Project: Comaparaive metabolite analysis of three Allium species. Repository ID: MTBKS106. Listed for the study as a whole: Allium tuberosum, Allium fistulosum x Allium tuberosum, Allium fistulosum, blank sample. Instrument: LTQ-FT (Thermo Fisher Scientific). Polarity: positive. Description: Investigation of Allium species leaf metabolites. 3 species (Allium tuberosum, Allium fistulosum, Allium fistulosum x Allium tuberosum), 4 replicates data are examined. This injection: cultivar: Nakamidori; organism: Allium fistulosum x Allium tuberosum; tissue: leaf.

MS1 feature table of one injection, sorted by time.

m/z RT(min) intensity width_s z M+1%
383.093 18.85 1.6e5 8 - -
766.180 18.88 1.6e5 14 1 35
828.254 18.88 1.5e5 8 - -
380.094 18.90 2.7e7 9 1 13
759.182 18.90 2.1e6 9 1 26
1138.272 18.90 6.8e5 8 1 50
802.268 18.90 2.7e5 8 1 41
235.181 18.90 2.5e5 22 - -
736.207 18.90 2.3e5 9 1 25
782.248 18.90 2.2e5 9 1 34
470.109 18.90 1.7e5 11 - -
948.727 18.93 1.3e5 8 2 92
777.197 18.93 1.3e5 11 - -
1138.235 18.93 1.2e5 8 - -
736.170 18.98 5.2e5 14 1 26
920.317 19.00 1.5e5 9 1 43
770.320 19.03 1.8e5 9 1 35
373.222 19.08 2.2e5 9 1 26
235.180 19.16 2.1e5 7 - -
796.264 19.16 1.2e5 9 1 29
417.176 19.19 2.7e5 9 1 21
833.345 19.19 1.4e5 7 - -
757.219 19.35 5.5e5 9 1 31
389.217 19.35 1.7e5 9 1 25
235.181 19.41 2.2e5 24 - -
417.103 19.44 1.8e5 26 1 22
235.181 19.47 2.1e5 11 - -
387.092 19.50 4.2e5 22 1 12
404.119 19.50 1.6e5 15 1 13
323.073 19.62 2.1e5 10 - -
482.038 19.65 1.7e5 20 - -
470.109 19.70 4.6e5 15 1 14
766.181 19.72 6.4e5 8 1 31
798.243 19.72 2.3e5 6 1 30
380.094 19.75 5.4e6 9 1 15
1298.341 19.78 1.6e5 8 1 55
919.252 19.83 1.4e6 10 1 48
235.181 19.83 2.6e5 10 - -
979.274 19.83 2.0e5 10 1 51
528.116 19.83 1.4e5 10 - -
611.161 19.92 1.3e6 9 1 35
949.262 20.01 2.0e6 12 1 46
543.121 20.01 1.9e5 12 2 56
976.223 20.01 1.5e5 8 2 97
235.181 20.09 2.1e5 20 - -
235.181 20.12 2.4e5 27 - -
552.193 20.18 2.7e5 14 1 22
382.110 20.21 6.7e5 10 1 12
630.112 20.21 2.2e5 14 1 24
470.108 20.31 2.3e6 11 1 14
235.181 20.51 2.8e5 24 - -
391.233 20.51 1.3e5 9 - -
919.252 20.57 6.6e5 9 1 44
697.162 20.57 2.6e5 9 1 29
235.181 20.57 2.2e5 13 - -
434.202 20.67 1.9e5 9 1 21
392.191 20.72 3.8e5 11 1 15
213.112 20.72 2.5e5 7 - -
766.350 20.72 2.2e5 7 1 35
276.586 20.72 1.4e5 11 - -
749.323 20.72 1.3e5 7 - -
949.263 20.75 4.3e5 11 1 47
517.156 20.81 2.2e5 11 1 24
431.191 20.81 1.3e5 7 - -
448.218 20.81 1.2e5 9 - -
552.193 20.84 1.2e5 13 1 21
235.181 21.12 2.2e5 22 - -
949.262 21.12 1.3e5 8 - -
380.032 21.18 1.5e5 262 - -
470.109 21.30 3.8e5 14 1 12
529.215 21.36 1.3e5 7 - -
982.836 21.38 8.9e5 9 3 134
751.108 21.38 4.9e5 7 2 54
750.857 21.38 3.5e5 7 2 112
235.181 21.38 2.9e5 14 1 14
378.035 21.38 2.9e5 503 1 21
412.067 21.38 2.0e5 8 1 13
982.810 21.38 1.9e5 7 3 123
1001.143 21.38 1.6e5 7 - -
1473.754 21.38 1.3e5 7 2 113
1081.883 21.48 1.7e5 8 3 176
671.221 21.54 2.9e5 7 1 22
309.154 21.54 2.7e5 9 - -
617.302 21.54 2.6e5 9 - -
326.181 21.54 2.4e5 9 - -
507.280 21.60 1.5e5 7 1 37
235.181 21.63 2.7e5 19 1 5
475.218 21.66 3.6e5 9 1 25
977.502 21.82 2.4e5 8 3 134
747.108 21.82 1.5e5 8 - -
395.191 21.88 6.0e5 11 1 14
412.218 21.88 1.6e5 11 1 19
235.180 22.09 2.4e5 7 - -
624.303 22.15 1.5e5 9 1 28
235.180 22.21 2.6e5 16 - -
235.181 22.27 2.3e5 7 1 17
595.166 22.33 2.9e5 7 1 17
235.181 22.47 2.3e5 9 - -
405.176 22.50 3.8e5 7 1 11
235.181 22.56 2.6e5 24 - -
